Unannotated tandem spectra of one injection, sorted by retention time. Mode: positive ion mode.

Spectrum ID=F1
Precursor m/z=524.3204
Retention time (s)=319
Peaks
381.264 ... 100
357.189 ... 52
211.134 ... 51
263.110 ... 24
227.097 ... 15
263.047 ... 15
85.030 ... 14
329.132 ... 14
201.012 ... 13
287.122 ... 13
415.247 ... 12
305.129 ... 11
203.029 ... 11
317.124 ... 10
245.109 ... 10
177.003 ... 9
433.245 ... 9
221.033 ... 9

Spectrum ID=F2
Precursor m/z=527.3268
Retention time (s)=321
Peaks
381.260 ... 100
527.324 ... 100
211.132 ... 82
357.188 ... 47
358.196 ... 16
263.121 ... 13
212.127 ... 12
287.122 ... 12
169.050 ... 11
187.060 ... 11
221.042 ... 10
264.125 ... 9
360.203 ... 9
185.013 ... 8
221.108 ... 8
98.974 ... 7
317.141 ... 7
339.180 ... 7

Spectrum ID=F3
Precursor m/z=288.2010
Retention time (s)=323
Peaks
286.185 ... 100
186.056 ... 70
175.063 ... 65
146.065 ... 27
147.064 ... 13
188.077 ... 10
187.059 ... 10
202.084 ... 10
159.069 ... 9
174.057 ... 9
189.080 ... 9
176.068 ... 9
200.072 ... 9
80.056 ... 7
160.066 ... 7
192.243 ... 6
248.132 ... 6
180.190 ... 5

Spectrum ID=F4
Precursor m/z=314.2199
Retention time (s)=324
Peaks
175.066 ... 100
245.103 ... 74
296.332 ... 70
188.074 ... 67
312.205 ... 60
146.059 ... 53
176.064 ... 52
147.069 ... 43
186.051 ... 42
167.073 ... 34
160.079 ... 33
153.124 ... 32
298.171 ... 32
254.182 ... 31
294.254 ... 31
174.057 ... 27
142.068 ... 26
167.007 ... 26

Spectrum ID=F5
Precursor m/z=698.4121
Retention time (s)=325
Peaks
315.105 ... 100
409.290 ... 84
503.247 ... 43
555.350 ... 34
211.132 ... 28
245.029 ... 28
287.114 ... 26
409.159 ... 25
437.209 ... 25
589.317 ... 25
203.025 ... 25
333.118 ... 20
129.054 ... 19
461.288 ... 18
257.107 ... 17
85.029 ... 17
570.649 ... 15
373.145 ... 15

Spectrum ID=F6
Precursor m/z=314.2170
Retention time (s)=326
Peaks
175.066 ... 100
312.204 ... 60
188.074 ... 47
158.061 ... 43
176.068 ... 40
296.334 ... 37
272.194 ... 27
159.068 ... 22
267.064 ... 21
174.061 ... 21
247.148 ... 21
184.112 ... 20
245.118 ... 20
199.054 ... 19
202.092 ... 19
227.100 ... 19
157.092 ... 18
263.110 ... 17

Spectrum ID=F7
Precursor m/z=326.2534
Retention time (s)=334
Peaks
184.076 ... 100
159.072 ... 82
185.083 ... 65
245.111 ... 33
271.112 ... 27
175.033 ... 23
199.094 ... 23
172.077 ... 22
253.110 ... 21
179.019 ... 20
186.089 ... 20
198.096 ... 20
168.079 ... 19
195.019 ... 18
305.122 ... 18
230.078 ... 16
190.031 ... 16
153.021 ... 15

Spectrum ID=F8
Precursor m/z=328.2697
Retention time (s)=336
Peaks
328.266 ... 100
326.248 ... 59
159.070 ... 29
273.140 ... 21
221.101 ... 15
203.064 ... 12
172.077 ... 12
271.126 ... 12
161.015 ... 11
245.111 ... 10
249.046 ... 10
175.055 ... 10
185.082 ... 10
263.096 ... 9
160.067 ... 8
83.043 ... 8
116.990 ... 8
242.144 ... 8

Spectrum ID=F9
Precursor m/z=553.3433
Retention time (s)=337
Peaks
553.338 ... 100
407.279 ... 69
357.191 ... 63
211.134 ... 54
85.029 ... 14
409.176 ... 13
358.195 ... 11
245.109 ... 10
408.276 ... 10
177.004 ... 9
191.019 ... 9
409.290 ... 8
305.130 ... 8
169.046 ... 7
187.058 ... 7
317.152 ... 7
203.028 ... 7
289.130 ... 7

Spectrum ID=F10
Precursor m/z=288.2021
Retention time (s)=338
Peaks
288.201 ... 100
286.180 ... 46
175.063 ... 39
186.061 ... 20
187.057 ... 19
188.072 ... 18
174.057 ... 8
172.069 ... 6
202.088 ... 5
189.075 ... 4
147.068 ... 4
160.038 ... 3
176.069 ... 3
129.076 ... 3
260.203 ... 2

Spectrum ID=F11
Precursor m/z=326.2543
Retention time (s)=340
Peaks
326.250 ... 100
199.097 ... 21
245.108 ... 20
172.077 ... 20
159.072 ... 17
184.079 ... 16
263.123 ... 14
185.085 ... 13
213.089 ... 12
229.116 ... 12
227.101 ... 9
186.094 ... 8
133.031 ... 7
181.055 ... 7
197.054 ... 7
231.066 ... 7
217.071 ... 7
116.984 ... 6

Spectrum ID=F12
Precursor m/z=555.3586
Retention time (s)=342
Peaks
409.290 ... 100
555.353 ... 87
357.192 ... 55
211.135 ... 50
385.227 ... 33
410.293 ... 24
313.101 ... 16
239.159 ... 15
237.151 ... 14
85.030 ... 13
358.192 ... 12
451.267 ... 12
98.971 ... 11
408.288 ... 11
436.416 ... 11
227.927 ... 11
231.124 ... 11
284.990 ... 11

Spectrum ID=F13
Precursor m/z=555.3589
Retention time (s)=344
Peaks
409.294 ... 100
211.128 ... 75
357.191 ... 53
239.157 ... 50
385.225 ... 38
410.309 ... 20
437.216 ... 20
169.047 ... 19
358.189 ... 15
345.015 ... 14
383.878 ... 14
187.055 ... 11
163.157 ... 11
179.138 ... 11
189.978 ... 11
366.045 ... 11
535.324 ... 11
309.064 ... 10

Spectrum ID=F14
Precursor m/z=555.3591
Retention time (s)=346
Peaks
555.352 ... 100
211.131 ... 76
357.186 ... 67
409.292 ... 49
187.055 ... 23
385.216 ... 22
239.164 ... 16
263.037 ... 14
358.194 ... 13
410.303 ... 11
467.261 ... 9
111.049 ... 9
221.098 ... 9
283.260 ... 9
335.152 ... 9
311.006 ... 9
437.201 ... 9
239.039 ... 8

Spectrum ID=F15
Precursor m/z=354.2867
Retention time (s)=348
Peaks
159.066 ... 100
273.129 ... 70
186.098 ... 42
172.069 ... 39
217.070 ... 36
245.108 ... 36
352.251 ... 34
331.139 ... 33
151.126 ... 32
85.029 ... 27
205.070 ... 27
210.017 ... 27
337.655 ... 24
214.122 ... 23
267.168 ... 22
173.077 ... 18

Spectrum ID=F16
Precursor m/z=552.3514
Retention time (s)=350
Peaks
409.294 ... 100
357.190 ... 44
211.130 ... 40
219.019 ... 21
461.280 ... 19
385.218 ... 17
203.028 ... 16
239.163 ... 15
287.117 ... 14
305.136 ... 14
443.267 ... 12
177.020 ... 11
335.142 ... 11
425.254 ... 10
185.009 ... 10
231.134 ... 10
274.131 ... 10
153.134 ... 9

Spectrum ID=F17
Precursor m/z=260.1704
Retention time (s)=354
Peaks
175.065 ... 100
188.068 ... 53
146.063 ... 27
186.056 ... 23
159.072 ... 21
202.087 ... 17
190.084 ... 14
142.068 ... 12
147.067 ... 12
176.063 ... 11
130.063 ... 11
187.064 ... 10
172.077 ... 9
173.913 ... 9
184.077 ... 9
234.948 ... 9

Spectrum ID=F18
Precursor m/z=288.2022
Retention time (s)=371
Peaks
286.182 ... 100
175.065 ... 63
186.057 ... 53
188.072 ... 20
147.072 ... 15
176.071 ... 13
201.077 ... 11
174.051 ... 9
200.081 ... 9
110.071 ... 7
146.056 ... 7
131.083 ... 6
188.173 ... 6
202.074 ... 5
161.056 ... 5
187.065 ... 5
159.072 ... 5
162.077 ... 5

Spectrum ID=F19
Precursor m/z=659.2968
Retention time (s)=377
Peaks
659.287 ... 100
638.112 ... 7
261.170 ... 7
496.700 ... 6
393.062 ... 6
193.048 ... 5
563.347 ... 5
258.201 ... 5
295.139 ... 5
584.156 ... 5
110.975 ... 4
391.162 ... 4
525.152 ... 4
239.049 ... 4
290.928 ... 4
583.241 ... 3
655.645 ... 3

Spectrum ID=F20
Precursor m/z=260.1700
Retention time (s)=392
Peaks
260.166 ... 100
175.065 ... 30
147.069 ... 11
188.072 ... 11
176.070 ... 10
158.061 ... 9
186.052 ... 9
146.061 ... 8
148.075 ... 5
258.140 ... 5
159.072 ... 4
257.782 ... 4
200.117 ... 3

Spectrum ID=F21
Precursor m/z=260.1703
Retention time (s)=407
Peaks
260.167 ... 100
175.065 ... 60
146.058 ... 22
147.067 ... 12
176.072 ... 12
188.069 ... 10
186.060 ... 8
119.075 ... 8
189.079 ... 8
190.095 ... 7
258.161 ... 7
172.069 ... 7
177.063 ... 6
104.050 ... 6
148.071 ... 5
174.056 ... 5
160.078 ... 5
159.072 ... 4

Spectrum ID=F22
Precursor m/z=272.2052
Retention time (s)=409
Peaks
272.204 ... 100
159.070 ... 34
270.190 ... 30
184.083 ... 17
185.088 ... 17
160.067 ... 12
172.080 ... 12
144.050 ... 12
145.054 ... 11
186.089 ... 11
175.061 ... 11
188.065 ... 7
148.871 ... 6
161.080 ... 6

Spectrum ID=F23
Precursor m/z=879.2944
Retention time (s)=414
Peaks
471.100 ... 100
473.099 ... 37
472.102 ... 19
172.115 ... 19
474.100 ... 10
116.056 ... 9
286.027 ... 7
173.115 ... 5
268.035 ... 5
279.144 ... 5
288.039 ... 5
537.359 ... 5
174.114 ... 4
475.096 ... 4
526.949 ... 3
398.284 ... 3
488.255 ... 3
268.335 ... 3

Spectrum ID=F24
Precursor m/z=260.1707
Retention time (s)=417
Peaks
175.063 ... 100
188.076 ... 64
146.060 ... 26
147.068 ... 23
176.071 ... 22
186.059 ... 21
189.080 ... 13
202.087 ... 13
258.148 ... 10
172.087 ... 8
154.071 ... 7
201.074 ... 7
133.046 ... 6
158.069 ... 6
200.117 ... 6
177.071 ... 5
241.143 ... 5
129.054 ... 5

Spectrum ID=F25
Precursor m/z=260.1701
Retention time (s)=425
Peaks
260.166 ... 100
175.061 ... 39
147.069 ... 15
188.074 ... 13
146.062 ... 9
186.059 ... 8
176.067 ... 8
159.065 ... 6
133.053 ... 4
174.056 ... 3
201.073 ... 3
191.095 ... 3
258.150 ... 3
205.170 ... 2
203.094 ... 2
94.068 ... 2
189.077 ... 2
257.962 ... 1

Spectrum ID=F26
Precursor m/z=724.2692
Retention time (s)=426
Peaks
683.231 ... 100
684.235 ... 37
685.226 ... 28
667.197 ... 13
686.226 ... 13
359.048 ... 7
668.204 ... 7
669.200 ... 6
415.116 ... 5
399.079 ... 5
627.170 ... 4
335.034 ... 4
416.128 ... 4
417.095 ... 3
433.116 ... 3
360.048 ... 3
333.030 ... 3
660.000 ... 3

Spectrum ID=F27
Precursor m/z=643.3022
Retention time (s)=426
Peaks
525.766 ... 100
315.224 ... 94
286.175 ... 92
641.494 ... 86
233.075 ... 81
304.977 ... 81
321.148 ... 78
356.161 ... 78
559.376 ... 72
302.178 ... 69
260.161 ... 67
289.202 ... 58
421.263 ... 58
306.024 ... 53

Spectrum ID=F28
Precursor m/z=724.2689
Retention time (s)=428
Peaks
683.230 ... 100
685.228 ... 44
684.233 ... 33
667.198 ... 10
686.229 ... 8
415.108 ... 7
669.207 ... 7
359.048 ... 6
668.213 ... 5
629.172 ... 5
377.056 ... 4
627.156 ... 4
721.349 ... 4
397.102 ... 3
292.986 ... 3
401.082 ... 3
628.171 ... 3
279.117 ... 3

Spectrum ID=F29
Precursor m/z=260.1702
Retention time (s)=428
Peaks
175.062 ... 100
188.075 ... 30
147.066 ... 28
176.072 ... 28
258.146 ... 26
201.064 ... 21
202.077 ... 16
145.076 ... 13
187.049 ... 12
189.074 ... 11
116.047 ... 11
146.062 ... 11
203.089 ... 10
184.077 ... 9
159.067 ... 9
242.154 ... 8
172.077 ... 7
133.052 ... 7

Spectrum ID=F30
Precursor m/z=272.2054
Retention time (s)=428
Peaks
272.203 ... 100
270.182 ... 47
172.085 ... 31
184.080 ... 30
175.058 ... 29
159.067 ... 23
185.081 ... 22
160.073 ... 13
229.140 ... 11
200.089 ... 10
147.071 ... 10
199.098 ... 10
144.049 ... 9
191.130 ... 8
146.064 ... 7
177.051 ... 7
186.058 ... 7
174.052 ... 5

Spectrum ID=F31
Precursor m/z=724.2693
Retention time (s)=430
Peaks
683.233 ... 100
685.228 ... 53
684.237 ... 33
667.195 ... 19
686.233 ... 13
669.191 ... 10
417.121 ... 8
361.056 ... 7
433.108 ... 6
416.115 ... 6
279.114 ... 5
401.065 ... 5
415.105 ... 5
331.061 ... 5
467.111 ... 4
263.087 ... 4
147.033 ... 4
435.117 ... 4

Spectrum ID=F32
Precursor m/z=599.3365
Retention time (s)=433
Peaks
260.166 ... 100
261.162 ... 14
262.173 ... 5
264.124 ... 4
288.192 ... 3
312.349 ... 3
596.593 ... 3
314.286 ... 3
211.194 ... 3
211.092 ... 3
259.152 ... 3
286.164 ... 3
226.946 ... 2
289.202 ... 2
191.184 ... 2
468.158 ... 2
385.141 ... 2
260.964 ... 2

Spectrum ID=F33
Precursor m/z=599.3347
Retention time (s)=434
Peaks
260.166 ... 100
261.166 ... 23
258.149 ... 9
259.150 ... 5
262.163 ... 5
168.012 ... 5
524.173 ... 4
318.161 ... 3
493.268 ... 3
173.090 ... 3
298.213 ... 3
390.109 ... 3
288.194 ... 3
597.593 ... 3
176.071 ... 3
182.102 ... 2
411.792 ... 2
211.082 ... 2

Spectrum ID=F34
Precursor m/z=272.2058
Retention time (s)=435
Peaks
272.202 ... 100
159.066 ... 44
270.190 ... 36
172.075 ... 27
185.082 ... 25
184.073 ... 20
160.072 ... 19
186.055 ... 14
168.083 ... 11
198.092 ... 10
255.830 ... 7
175.059 ... 7
147.094 ... 6
199.107 ... 6
104.050 ... 5
173.056 ... 5
187.055 ... 5
244.170 ... 5

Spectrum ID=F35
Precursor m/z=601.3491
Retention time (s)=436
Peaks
261.170 ... 100
599.316 ... 100
260.162 ... 68
288.194 ... 58
567.348 ... 56
598.922 ... 39
233.114 ... 35
598.384 ... 33
326.170 ... 29
496.288 ... 29
432.231 ... 28
123.086 ... 26
518.585 ... 26
445.947 ... 24
242.084 ... 22

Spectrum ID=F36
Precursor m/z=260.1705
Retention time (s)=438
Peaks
175.063 ... 100
146.062 ... 23
188.074 ... 20
186.058 ... 18
147.068 ... 15
176.069 ... 14
258.156 ... 9
202.087 ... 8
172.077 ... 6
162.055 ... 5
187.061 ... 5
130.063 ... 4
158.065 ... 4
159.063 ... 4
185.160 ... 4
201.089 ... 4
129.069 ... 3
174.053 ... 3

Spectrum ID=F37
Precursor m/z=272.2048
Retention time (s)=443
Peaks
272.203 ... 100
270.187 ... 42
185.084 ... 31
159.070 ... 30
184.077 ... 21
175.065 ... 16
172.078 ... 14
173.086 ... 7
147.073 ... 6
119.068 ... 6
146.062 ... 6
186.061 ... 5
188.069 ... 5
168.080 ... 5
144.051 ... 4
182.060 ... 4
183.802 ... 3

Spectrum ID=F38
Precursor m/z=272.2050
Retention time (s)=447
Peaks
272.204 ... 100
159.072 ... 76
270.187 ... 53
184.077 ... 28
172.079 ... 21
175.064 ... 15
160.080 ... 14
188.073 ... 12
173.092 ... 9
215.085 ... 9
185.081 ... 9
254.224 ... 9
168.080 ... 8
186.065 ... 5

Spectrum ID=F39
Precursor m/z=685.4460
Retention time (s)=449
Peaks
617.506 ... 100
538.397 ... 73
158.077 ... 68
385.154 ... 53
380.179 ... 51
200.108 ... 49
318.049 ... 46
679.615 ... 42
683.126 ... 42
311.299 ... 41
656.388 ... 37
537.524 ... 34

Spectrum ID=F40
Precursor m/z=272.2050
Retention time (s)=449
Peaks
272.201 ... 100
184.077 ... 65
172.075 ... 38
160.072 ... 38
270.190 ... 29
185.083 ... 20
186.089 ... 19
159.078 ... 17
130.063 ... 12
175.058 ... 12
212.103 ... 11
198.084 ... 10
169.089 ... 8
199.103 ... 8
200.117 ... 8

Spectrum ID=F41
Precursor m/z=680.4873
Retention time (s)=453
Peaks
495.269 ... 100
551.322 ... 66
607.391 ... 63
663.455 ... 47
439.200 ... 44
496.265 ... 34
609.387 ... 33
677.420 ... 31
608.386 ... 24
497.267 ... 15
678.435 ... 12
664.458 ... 11
383.137 ... 9
553.323 ... 9
441.194 ... 7
447.282 ... 7
120.085 ... 7
585.390 ... 7

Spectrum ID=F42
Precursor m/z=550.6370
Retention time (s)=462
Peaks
550.637 ... 100
158.960 ... 13
296.358 ... 13
271.186 ... 11
313.187 ... 11
355.070 ... 8
287.181 ... 8
298.348 ... 8
363.248 ... 8
314.209 ... 7

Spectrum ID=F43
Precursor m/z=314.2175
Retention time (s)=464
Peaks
176.071 ... 100
174.058 ... 84
175.063 ... 73
312.202 ... 73
188.073 ... 72
146.057 ... 57
186.055 ... 52
91.057 ... 40
297.202 ... 37
282.231 ... 36
214.084 ... 33
177.071 ... 31
213.116 ... 31
240.134 ... 31
284.129 ... 31
296.202 ... 31
189.074 ... 30
312.338 ... 21

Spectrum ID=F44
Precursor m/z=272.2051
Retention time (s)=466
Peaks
272.202 ... 100
270.192 ... 31
184.077 ... 30
159.068 ... 21
172.085 ... 14
186.097 ... 9
175.061 ... 7
146.076 ... 6
185.081 ... 6
228.167 ... 5
173.073 ... 5
253.125 ... 5
189.074 ... 4
168.083 ... 4
209.078 ... 4
195.090 ... 4

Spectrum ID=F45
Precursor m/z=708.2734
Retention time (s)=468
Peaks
667.237 ... 100
669.234 ... 47
668.238 ... 31
670.237 ... 13
651.202 ... 11
317.038 ... 9
433.118 ... 9
383.086 ... 7
333.058 ... 7
653.205 ... 6
685.252 ... 6
652.204 ... 6
279.122 ... 5
299.025 ... 4
434.109 ... 4
301.014 ... 4
686.248 ... 4
672.222 ... 4

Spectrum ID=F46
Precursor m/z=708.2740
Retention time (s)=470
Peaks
667.237 ... 100
669.237 ... 59
668.239 ... 51
433.119 ... 25
653.199 ... 25
223.057 ... 13
670.209 ... 11
321.173 ... 11
383.057 ... 11
462.058 ... 11
291.213 ... 11
335.074 ... 11
629.163 ... 11
299.023 ... 10
367.085 ... 10
671.258 ... 10
687.234 ... 10
286.986 ... 9

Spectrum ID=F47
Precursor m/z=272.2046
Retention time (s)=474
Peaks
272.205 ... 100
270.187 ... 42
185.086 ... 35
184.077 ... 33
160.067 ... 8
159.070 ... 8
198.093 ... 7
172.083 ... 7
168.085 ... 6
187.092 ... 6
147.073 ... 5
162.046 ... 5
199.101 ... 5
186.067 ... 5

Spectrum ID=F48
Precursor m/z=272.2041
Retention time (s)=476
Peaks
272.201 ... 100
184.076 ... 28
172.079 ... 26
159.070 ... 18
270.185 ... 16
175.055 ... 12
186.086 ... 11
183.067 ... 8
270.283 ... 7
147.072 ... 6
255.129 ... 6
185.095 ... 6
158.061 ... 6
176.072 ... 6
168.080 ... 5
128.065 ... 5
189.953 ... 5
206.818 ... 4

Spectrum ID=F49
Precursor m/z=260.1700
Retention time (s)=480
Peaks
175.062 ... 100
188.070 ... 27
147.069 ... 19
176.067 ... 17
189.078 ... 12
186.058 ... 11
146.061 ... 10
159.069 ... 8
93.057 ... 8
242.123 ... 8
119.073 ... 7
162.064 ... 6
190.092 ... 6
129.061 ... 6
133.067 ... 5
145.053 ... 5
160.070 ... 5
214.131 ... 5

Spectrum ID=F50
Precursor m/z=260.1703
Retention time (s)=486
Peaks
175.061 ... 100
176.064 ... 42
146.062 ... 21
147.068 ... 16
188.073 ... 10
162.056 ... 10
186.059 ... 10
178.073 ... 9
177.071 ... 8
158.062 ... 8
258.149 ... 7
93.056 ... 6
184.074 ... 6
187.055 ... 6
190.083 ... 5
104.056 ... 5
163.059 ... 5
174.089 ... 5

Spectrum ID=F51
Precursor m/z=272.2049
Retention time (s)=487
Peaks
270.183 ... 100
159.066 ... 99
184.074 ... 82
185.083 ... 47
172.081 ... 45
198.092 ... 35
188.073 ... 32
215.111 ... 29
174.081 ... 25
168.082 ... 20
160.076 ... 18
175.066 ... 18
176.071 ... 17
173.090 ... 17
227.128 ... 17
187.063 ... 16
186.090 ... 15

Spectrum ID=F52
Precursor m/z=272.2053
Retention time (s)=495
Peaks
159.066 ... 100
270.183 ... 99
184.076 ... 75
175.064 ... 52
158.060 ... 28
186.058 ... 28
160.078 ... 27
172.075 ... 26
168.070 ... 23
185.083 ... 17
146.053 ... 16
212.205 ... 14
147.064 ... 14
188.077 ... 14

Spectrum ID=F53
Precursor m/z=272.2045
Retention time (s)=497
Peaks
272.204 ... 100
270.184 ... 30
184.074 ... 29
172.078 ... 25
159.069 ... 25
200.108 ... 14
186.087 ... 14
185.088 ... 13
175.059 ... 11
188.060 ... 8
241.153 ... 8
160.071 ... 7
183.067 ... 7
168.079 ... 6
187.064 ... 6
244.182 ... 6
174.090 ... 6
199.100 ... 6

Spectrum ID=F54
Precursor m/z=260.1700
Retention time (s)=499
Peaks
260.167 ... 100
175.064 ... 67
176.073 ... 25
188.075 ... 13
147.068 ... 9
186.054 ... 8
189.075 ... 7
258.152 ... 6
130.066 ... 6
159.069 ... 5
83.993 ... 4
144.081 ... 4
146.062 ... 4
201.074 ... 3
148.063 ... 2
257.977 ... 2
133.061 ... 2

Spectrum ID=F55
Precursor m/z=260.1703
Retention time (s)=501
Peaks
175.064 ... 100
186.056 ... 63
176.070 ... 47
188.073 ... 47
147.067 ... 43
258.155 ... 12
133.053 ... 11
163.060 ... 11
162.068 ... 10
201.074 ... 10
189.080 ... 9
187.064 ... 8
105.060 ... 8
215.234 ... 7
118.075 ... 7
146.063 ... 7
174.969 ... 6

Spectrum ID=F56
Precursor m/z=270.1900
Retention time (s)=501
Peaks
270.188 ... 100
186.089 ... 81
185.084 ... 63
184.073 ... 29
185.186 ... 18
198.910 ... 18
159.074 ... 17
173.091 ... 16
115.054 ... 14
151.111 ... 14
172.085 ... 14
254.192 ... 13
187.090 ... 12
198.093 ... 12
147.087 ... 11
116.048 ... 11
168.087 ... 11
175.058 ... 10

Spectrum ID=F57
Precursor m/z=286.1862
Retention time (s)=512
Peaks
286.184 ... 100
186.055 ... 96
175.065 ... 61
146.060 ... 19
163.060 ... 12
188.073 ... 12
147.069 ... 12
160.070 ... 11
203.101 ... 10
201.074 ... 9
189.083 ... 9
226.114 ... 9
199.090 ... 8
170.060 ... 8
200.075 ... 8
161.043 ... 7
284.237 ... 7
240.174 ... 7

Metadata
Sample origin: Pseudomonas aeruginosa
Instrument: microTOF LC
Study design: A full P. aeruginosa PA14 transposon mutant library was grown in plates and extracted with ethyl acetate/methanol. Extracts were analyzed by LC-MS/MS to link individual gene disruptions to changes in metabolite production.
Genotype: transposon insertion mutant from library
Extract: ethyl acetate/methanol
Strain: PA14
Dataset: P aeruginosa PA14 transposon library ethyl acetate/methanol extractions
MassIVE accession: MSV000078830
